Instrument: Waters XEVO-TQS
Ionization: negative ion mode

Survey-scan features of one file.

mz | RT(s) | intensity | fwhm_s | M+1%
226.654 | 77 | 1.2e6 | 27 | -
231.455 | 77 | 8.9e5 | 20 | -
178.650 | 77 | 8.5e5 | 18 | -
231.711 | 77 | 8.1e5 | 12 | -
228.894 | 80 | 1.7e6 | 16 | -
233.119 | 80 | 1.6e6 | 8 | -
169.370 | 80 | 8.8e5 | 24 | -
233.055 | 82 | 2.6e6 | 8 | -
62.161 | 84 | 1.7e6 | 35 | -
228.638 | 84 | 1.4e6 | 12 | -
231.647 | 86 | 1.9e6 | 29 | -
162.777 | 86 | 1.8e6 | 20 | -
61.649 | 86 | 1.7e6 | 63 | -
146.904 | 86 | 1.1e6 | 39 | -
228.958 | 86 | 1.1e6 | 22 | -
223.198 | 86 | 9.9e5 | 12 | -
146.456 | 86 | 9.7e5 | 18 | -
183.515 | 86 | 9.3e5 | 51 | -
217.885 | 86 | 5.7e5 | 14 | -
62.033 | 88 | 2.0e6 | 16 | -
218.910 | 88 | 1.3e6 | 29 | -
119.062 | 88 | 1.0e6 | 22 | -
61.393 | 88 | 9.6e5 | 20 | -
146.776 | 88 | 7.0e5 | 27 | -
174.362 | 90 | 1.6e6 | 18 | -
217.373 | 90 | 1.6e6 | 33 | -
162.841 | 90 | 1.4e6 | 12 | -
112.277 | 90 | 1.3e6 | 39 | -
183.899 | 90 | 1.2e6 | 47 | -
174.810 | 92 | 1.6e6 | 12 | -
228.382 | 92 | 1.1e6 | 24 | -
61.457 | 92 | 1.1e6 | 55 | -
146.520 | 92 | 8.0e5 | 20 | -
226.718 | 94 | 1.5e6 | 31 | -
138.775 | 94 | 1.2e6 | 14 | -
96.788 | 94 | 7.1e5 | 18 | -
310.693 | 94 | 6.6e5 | 12 | -
156.569 | 96 | 1.8e6 | 20 | -
175.066 | 96 | 1.6e6 | 16 | -
242.975 | 96 | 1.3e6 | 16 | -
180.954 | 96 | 1.2e6 | 20 | -
62.225 | 96 | 9.5e5 | 22 | -
231.070 | 96 | 7.1e5 | 18 | -
231.839 | 98 | 2.1e6 | 22 | -
180.890 | 98 | 1.3e6 | 14 | -
69.266 | 98 | 1.1e6 | 18 | -
183.707 | 98 | 9.8e5 | 22 | -
156.953 | 98 | 8.3e5 | 18 | -
228.574 | 100 | 1.3e6 | 12 | -
226.590 | 100 | 1.2e6 | 16 | -
146.712 | 100 | 9.1e5 | 43 | -
183.771 | 100 | 8.5e5 | 16 | -
118.934 | 102 | 1.1e6 | 41 | -
163.161 | 102 | 9.1e5 | 12 | -
231.775 | 104 | 1.7e6 | 67 | -
61.841 | 104 | 1.6e6 | 98 | -
228.958 | 104 | 1.5e6 | 20 | -
133.207 | 104 | 1.4e6 | 24 | -
228.510 | 104 | 1.2e6 | 35 | -
228.446 | 104 | 1.0e6 | 31 | -
228.830 | 106 | 1.5e6 | 71 | -
118.998 | 106 | 1.4e6 | 20 | -
223.326 | 106 | 1.3e6 | 20 | -
180.762 | 106 | 1.2e6 | 37 | -
181.082 | 106 | 1.0e6 | 35 | -
170.842 | 106 | 8.0e5 | 18 | -
134.807 | 108 | 9.8e6 | 96 | -
134.743 | 108 | 8.9e6 | 90 | -
132.567 | 108 | 8.3e6 | 61 | -
134.167 | 108 | 2.3e6 | 27 | -
134.871 | 110 | 9.9e6 | 94 | -
136.343 | 110 | 2.6e6 | 49 | -
231.391 | 110 | 8.8e5 | 14 | -
132.887 | 112 | 8.3e6 | 102 | -
132.375 | 112 | 7.7e6 | 94 | -
132.439 | 112 | 7.4e6 | 98 | -
221.790 | 112 | 1.9e6 | 10 | -
228.766 | 112 | 1.7e6 | 18 | -
162.521 | 112 | 1.2e6 | 45 | -
162.841 | 112 | 1.1e6 | 18 | -
159.833 | 112 | 1.1e6 | 18 | -
203.228 | 114 | 2.0e6 | 12 | -
62.097 | 114 | 2.0e6 | 33 | -
180.698 | 114 | 1.5e6 | 22 | -
225.182 | 114 | 1.3e6 | 31 | -
147.096 | 114 | 1.3e6 | 20 | -
238.943 | 114 | 1.2e6 | 20 | -
134.487 | 116 | 9.4e6 | 98 | -
134.231 | 116 | 6.5e6 | 33 | -
134.359 | 116 | 6.3e6 | 94 | -
136.663 | 116 | 4.9e6 | 16 | -
136.791 | 116 | 4.8e6 | 41 | -
132.247 | 116 | 4.8e6 | 80 | -
218.590 | 116 | 1.0e6 | 20 | -
187.739 | 116 | 9.0e5 | 18 | -
136.727 | 118 | 4.4e6 | 35 | -
136.983 | 118 | 3.3e6 | 24 | -
159.961 | 118 | 1.5e6 | 33 | -
180.570 | 118 | 1.4e6 | 35 | -
132.503 | 120 | 7.3e6 | 102 | -
133.079 | 120 | 5.7e6 | 57 | -
135.191 | 120 | 1.8e6 | 57 | -
225.310 | 120 | 1.4e6 | 10 | -
187.227 | 120 | 1.4e6 | 16 | -
159.897 | 120 | 1.3e6 | 27 | -
162.457 | 120 | 1.2e6 | 47 | -
189.915 | 120 | 1.2e6 | 12 | -
174.746 | 120 | 1.1e6 | 37 | -
336.359 | 120 | 9.5e5 | 31 | -
336.871 | 120 | 8.8e5 | 20 | -
162.329 | 120 | 7.6e5 | 24 | -
156.441 | 120 | 7.3e5 | 20 | -
231.967 | 122 | 2.2e6 | 12 | -
217.885 | 122 | 1.9e6 | 27 | -
61.521 | 122 | 1.5e6 | 29 | -
180.954 | 122 | 1.1e6 | 20 | -
180.378 | 122 | 9.7e5 | 29 | -
137.047 | 124 | 3.0e6 | 37 | -
137.111 | 124 | 2.0e6 | 18 | -
61.713 | 124 | 2.0e6 | 14 | -
118.998 | 124 | 1.7e6 | 12 | -
174.618 | 124 | 1.5e6 | 53 | -
225.246 | 124 | 1.3e6 | 41 | -
189.467 | 124 | 1.2e6 | 22 | -
183.643 | 124 | 1.2e6 | 18 | -
134.935 | 126 | 9.5e6 | 92 | -
237.023 | 126 | 5.2e6 | 8 | -
237.087 | 126 | 1.7e6 | 55 | -
118.870 | 126 | 1.3e6 | 29 | -
180.826 | 126 | 1.2e6 | 37 | -
160.025 | 126 | 1.0e6 | 24 | -
224.094 | 126 | 1.0e6 | 31 | -
225.118 | 126 | 8.3e5 | 18 | -
134.551 | 128 | 9.3e6 | 94 | -
217.565 | 128 | 1.5e6 | 18 | -
156.825 | 128 | 1.2e6 | 39 | -
135.063 | 131 | 6.8e6 | 65 | -
136.407 | 131 | 3.7e6 | 94 | -
135.127 | 131 | 3.5e6 | 65 | -
188.443 | 131 | 2.9e6 | 16 | -
159.577 | 131 | 1.9e6 | 33 | -
238.239 | 131 | 1.7e6 | 35 | -
162.905 | 131 | 1.7e6 | 37 | -
159.833 | 133 | 1.5e6 | 14 | -
161.689 | 133 | 1.0e6 | 14 | -
161.305 | 133 | 8.9e5 | 12 | -
238.431 | 135 | 2.1e6 | 14 | -
216.285 | 135 | 2.0e6 | 41 | -
61.905 | 135 | 1.6e6 | 100 | -
158.873 | 135 | 1.3e6 | 22 | -
310.885 | 135 | 1.3e6 | 18 | -
140.887 | 135 | 1.2e6 | 24 | -
189.339 | 135 | 1.2e6 | 37 | -
158.617 | 135 | 1.0e6 | 12 | -
136.855 | 137 | 3.8e6 | 92 | -
162.777 | 137 | 1.6e6 | 22 | -
336.167 | 137 | 1.5e6 | 33 | -
175.066 | 137 | 8.4e5 | 14 | -
140.823 | 137 | 8.3e5 | 18 | -
232.863 | 139 | 2.0e7 | 100 | -
134.615 | 139 | 1.1e7 | 88 | -
134.679 | 139 | 9.6e6 | 100 | -
134.999 | 139 | 9.3e6 | 94 | -
232.031 | 139 | 4.9e6 | 49 | -
328.166 | 139 | 2.9e6 | 51 | -
221.982 | 139 | 2.5e6 | 16 | -
175.002 | 139 | 2.2e6 | 14 | -
187.675 | 139 | 2.2e6 | 33 | -
231.519 | 139 | 1.5e6 | 45 | -
134.423 | 141 | 7.6e6 | 92 | -
230.110 | 141 | 7.4e6 | 69 | -
134.295 | 141 | 6.6e6 | 92 | -
328.614 | 141 | 2.8e6 | 75 | -
136.279 | 141 | 2.3e6 | 43 | -
332.967 | 141 | 2.0e6 | 51 | -
174.682 | 141 | 1.9e6 | 43 | -
187.739 | 141 | 1.9e6 | 18 | -
336.103 | 141 | 1.2e6 | 10 | -
133.143 | 143 | 3.3e6 | 24 | -
221.278 | 143 | 2.3e6 | 10 | -
336.551 | 143 | 2.1e6 | 59 | -
221.150 | 143 | 2.0e6 | 33 | -
238.175 | 143 | 1.6e6 | 31 | -
214.557 | 143 | 1.3e6 | 22 | -
159.321 | 143 | 1.2e6 | 29 | -
259.553 | 143 | 1.0e6 | 16 | -
218.141 | 143 | 1.0e6 | 18 | -
136.215 | 145 | 2.5e6 | 49 | -
224.030 | 145 | 2.4e6 | 20 | -
328.806 | 145 | 2.1e6 | 24 | -
217.309 | 145 | 1.8e6 | 47 | -
168.281 | 145 | 1.7e6 | 35 | -
531.767 | 145 | 1.7e6 | 29 | -
235.167 | 145 | 1.5e6 | 12 | -
218.782 | 145 | 1.5e6 | 35 | -
68.818 | 145 | 1.3e6 | 10 | -
162.009 | 145 | 1.0e6 | 16 | -
202.652 | 147 | 4.2e6 | 112 | -
336.743 | 147 | 2.3e6 | 29 | -
231.711 | 147 | 1.9e6 | 51 | -
231.455 | 147 | 1.5e6 | 73 | -
118.870 | 147 | 1.3e6 | 14 | -
255.264 | 147 | 1.0e6 | 22 | -
234.591 | 149 | 1.8e7 | 255 | -
233.055 | 149 | 6.6e6 | 69 | -
330.278 | 149 | 6.4e6 | 65 | -
188.571 | 149 | 3.3e6 | 120 | -
225.566 | 149 | 2.7e6 | 24 | -
238.495 | 149 | 2.3e6 | 77 | -
161.625 | 149 | 2.0e6 | 20 | -
187.419 | 149 | 1.9e6 | 16 | -
159.641 | 149 | 1.6e6 | 43 | -
310.437 | 149 | 1.6e6 | 18 | -
312.741 | 149 | 1.5e6 | 12 | -
262.625 | 149 | 1.1e6 | 18 | -
217.693 | 149 | 1.1e6 | 29 | -
530.294 | 151 | 2.6e6 | 31 | -
333.927 | 151 | 2.5e6 | 43 | -
310.949 | 151 | 2.1e6 | 18 | -
156.505 | 151 | 2.0e6 | 22 | -
133.207 | 151 | 1.4e6 | 14 | -
310.821 | 151 | 1.3e6 | 43 | -
526.006 | 151 | 1.2e6 | 22 | -
235.039 | 153 | 5.1e6 | 51 | -
333.991 | 153 | 3.2e6 | 51 | -
310.885 | 153 | 2.2e6 | 29 | -
214.621 | 153 | 1.9e6 | 12 | -
531.703 | 153 | 1.8e6 | 16 | -
217.501 | 153 | 1.7e6 | 20 | -
526.582 | 153 | 9.9e5 | 12 | -
332.007 | 155 | 5.3e6 | 59 | -
331.879 | 155 | 1.9e6 | 69 | -
174.362 | 155 | 1.9e6 | 18 | -
231.903 | 155 | 1.8e6 | 37 | -
255.200 | 155 | 1.8e6 | 10 | -
531.831 | 155 | 1.7e6 | 10 | -
324.582 | 155 | 1.5e6 | 16 | -
162.969 | 155 | 1.5e6 | 18 | -
162.393 | 155 | 1.5e6 | 57 | -
257.825 | 155 | 1.3e6 | 27 | -
202.524 | 157 | 5.1e6 | 61 | -
202.716 | 157 | 4.1e6 | 100 | -
238.943 | 157 | 2.5e6 | 16 | -
330.919 | 157 | 1.9e6 | 53 | -
162.649 | 157 | 1.6e6 | 31 | -
161.881 | 157 | 1.5e6 | 29 | -
119.062 | 157 | 1.4e6 | 10 | -
230.174 | 159 | 8.5e6 | 82 | -
202.844 | 159 | 4.3e6 | 141 | -
132.183 | 159 | 3.1e6 | 37 | -
202.396 | 159 | 3.0e6 | 27 | -
189.211 | 159 | 2.7e6 | 35 | -
260.321 | 159 | 2.3e6 | 10 | -
532.023 | 159 | 2.0e6 | 59 | -
218.974 | 159 | 1.7e6 | 61 | -
214.301 | 159 | 1.6e6 | 16 | -
213.149 | 159 | 1.3e6 | 39 | -
530.550 | 159 | 1.3e6 | 31 | -
234.463 | 161 | 1.9e7 | 100 | -
332.775 | 161 | 5.2e6 | 49 | -
334.055 | 161 | 3.3e6 | 157 | -
532.407 | 161 | 2.9e6 | 29 | -
328.102 | 161 | 2.4e6 | 65 | -
136.279 | 161 | 2.4e6 | 22 | -
310.693 | 161 | 2.1e6 | 37 | -
118.806 | 161 | 2.1e6 | 39 | -
312.229 | 161 | 1.5e6 | 39 | -
156.697 | 161 | 1.3e6 | 43 | -
533.943 | 161 | 1.3e6 | 22 | -
234.847 | 163 | 1.7e7 | 90 | -
234.911 | 163 | 1.5e7 | 73 | -
332.647 | 163 | 7.1e6 | 69 | -
236.191 | 163 | 5.8e6 | 53 | -
223.198 | 163 | 3.9e6 | 114 | -
236.063 | 163 | 3.8e6 | 63 | -
202.332 | 163 | 2.8e6 | 67 | -
328.294 | 163 | 2.7e6 | 65 | -
162.521 | 163 | 2.1e6 | 16 | -
528.502 | 163 | 2.1e6 | 27 | -
312.485 | 163 | 2.0e6 | 14 | -
529.718 | 163 | 1.9e6 | 22 | -
218.910 | 163 | 1.7e6 | 31 | -
529.654 | 163 | 1.6e6 | 10 | -
123.926 | 163 | 1.4e6 | 12 | -
330.022 | 165 | 5.4e6 | 73 | -
132.311 | 165 | 5.3e6 | 88 | -
334.567 | 165 | 4.7e6 | 163 | -
334.631 | 165 | 4.4e6 | 69 | -
136.535 | 165 | 3.9e6 | 22 | -
525.942 | 165 | 2.1e6 | 18 | -
329.894 | 165 | 1.8e6 | 53 | -
187.739 | 165 | 1.8e6 | 18 | -
159.577 | 165 | 1.7e6 | 22 | -
161.689 | 165 | 1.4e6 | 22 | -
191.707 | 165 | 1.3e6 | 12 | -
332.071 | 167 | 5.4e6 | 43 | -
334.119 | 167 | 4.6e6 | 59 | -
203.036 | 167 | 4.3e6 | 155 | -
136.471 | 167 | 3.7e6 | 90 | -
223.134 | 167 | 3.3e6 | 14 | -
233.119 | 167 | 3.3e6 | 73 | -
336.231 | 167 | 2.5e6 | 51 | -
532.215 | 167 | 2.5e6 | 27 | -
336.679 | 167 | 1.9e6 | 27 | -
118.742 | 167 | 1.8e6 | 61 | -
146.776 | 167 | 1.2e6 | 18 | -
236.319 | 169 | 7.2e6 | 88 | -
330.406 | 169 | 6.4e6 | 61 | -
331.943 | 169 | 3.9e6 | 92 | -
328.678 | 169 | 3.2e6 | 39 | -
156.441 | 169 | 1.6e6 | 47 | -
132.823 | 171 | 1.0e7 | 94 | -
329.958 | 171 | 5.8e6 | 18 | -
225.758 | 171 | 4.1e6 | 14 | -
188.891 | 171 | 3.7e6 | 12 | -
221.790 | 171 | 3.6e6 | 92 | -
328.422 | 171 | 2.7e6 | 92 | -
310.757 | 171 | 2.2e6 | 24 | -
231.775 | 171 | 1.9e6 | 14 | -
231.647 | 171 | 1.9e6 | 67 | -
262.241 | 171 | 1.3e6 | 12 | -
312.613 | 171 | 1.3e6 | 27 | -
236.959 | 173 | 4.8e6 | 98 | -
136.599 | 173 | 4.5e6 | 33 | -
203.100 | 173 | 3.6e6 | 57 | -
328.230 | 173 | 3.3e6 | 35 | -
180.634 | 173 | 1.6e6 | 29 | -
212.253 | 173 | 1.4e6 | 24 | -
237.087 | 173 | 1.1e6 | 14 | -
330.662 | 175 | 6.9e6 | 51 | -
332.711 | 175 | 6.6e6 | 77 | -
236.127 | 175 | 4.8e6 | 73 | -
225.886 | 175 | 3.2e6 | 86 | -
188.379 | 175 | 2.4e6 | 39 | -
336.423 | 175 | 2.2e6 | 67 | -
527.734 | 175 | 2.1e6 | 24 | -
336.295 | 175 | 2.1e6 | 37 | -
189.979 | 175 | 2.0e6 | 35 | -
234.271 | 177 | 1.8e7 | 80 | -
234.079 | 177 | 1.1e7 | 73 | -
332.839 | 177 | 4.8e6 | 49 | -
136.919 | 177 | 4.1e6 | 33 | -
225.630 | 177 | 3.3e6 | 88 | -
225.438 | 177 | 3.3e6 | 116 | -
224.030 | 177 | 3.2e6 | 20 | -
332.903 | 177 | 3.2e6 | 69 | -
221.150 | 177 | 2.7e6 | 43 | -
225.118 | 177 | 1.9e6 | 20 | -
180.890 | 177 | 1.6e6 | 22 | -
334.951 | 177 | 1.6e6 | 8 | -
336.807 | 177 | 1.3e6 | 16 | -
234.207 | 179 | 1.4e7 | 84 | -
330.150 | 179 | 5.4e6 | 65 | -
221.470 | 179 | 3.7e6 | 22 | -
234.015 | 179 | 3.0e6 | 86 | -
203.164 | 179 | 3.0e6 | 43 | -
328.486 | 179 | 2.8e6 | 65 | -
221.406 | 179 | 2.7e6 | 84 | -
238.367 | 179 | 1.8e6 | 61 | -
334.887 | 179 | 1.8e6 | 55 | -
221.086 | 179 | 1.7e6 | 22 | -
332.263 | 181 | 7.9e6 | 61 | -
330.534 | 181 | 7.3e6 | 39 | -
330.470 | 181 | 7.1e6 | 71 | -
332.391 | 181 | 6.5e6 | 69 | -
332.519 | 181 | 6.2e6 | 116 | -
330.727 | 181 | 6.2e6 | 75 | -
332.199 | 181 | 5.9e6 | 63 | -
332.135 | 181 | 5.5e6 | 73 | -
231.070 | 181 | 3.8e6 | 35 | -
223.902 | 181 | 3.8e6 | 106 | -
230.046 | 181 | 3.5e6 | 75 | -
330.854 | 181 | 3.2e6 | 43 | -
223.966 | 181 | 2.9e6 | 102 | -
328.358 | 181 | 2.9e6 | 31 | -
328.742 | 181 | 2.3e6 | 69 | -
238.751 | 181 | 2.2e6 | 82 | -
328.806 | 181 | 2.1e6 | 29 | -
174.490 | 181 | 1.8e6 | 14 | -
532.087 | 181 | 1.8e6 | 49 | -
158.617 | 181 | 1.2e6 | 16 | -
232.991 | 184 | 1.1e7 | 96 | -
332.583 | 184 | 7.2e6 | 63 | -
330.214 | 184 | 6.1e6 | 63 | -
330.342 | 184 | 6.0e6 | 63 | -
334.311 | 184 | 4.1e6 | 49 | -
235.103 | 184 | 3.9e6 | 35 | -
336.487 | 184 | 2.7e6 | 82 | -
531.959 | 184 | 2.5e6 | 53 | -
231.583 | 184 | 2.4e6 | 51 | -
532.279 | 184 | 2.3e6 | 18 | -
231.967 | 184 | 2.2e6 | 24 | -
336.359 | 184 | 2.0e6 | 59 | -
226.014 | 184 | 1.9e6 | 12 | -
238.879 | 184 | 1.5e6 | 49 | -
234.335 | 186 | 1.6e7 | 112 | -
332.327 | 186 | 7.2e6 | 65 | -
332.455 | 186 | 6.4e6 | 106 | -
330.598 | 186 | 5.8e6 | 59 | -
330.086 | 186 | 5.1e6 | 75 | -
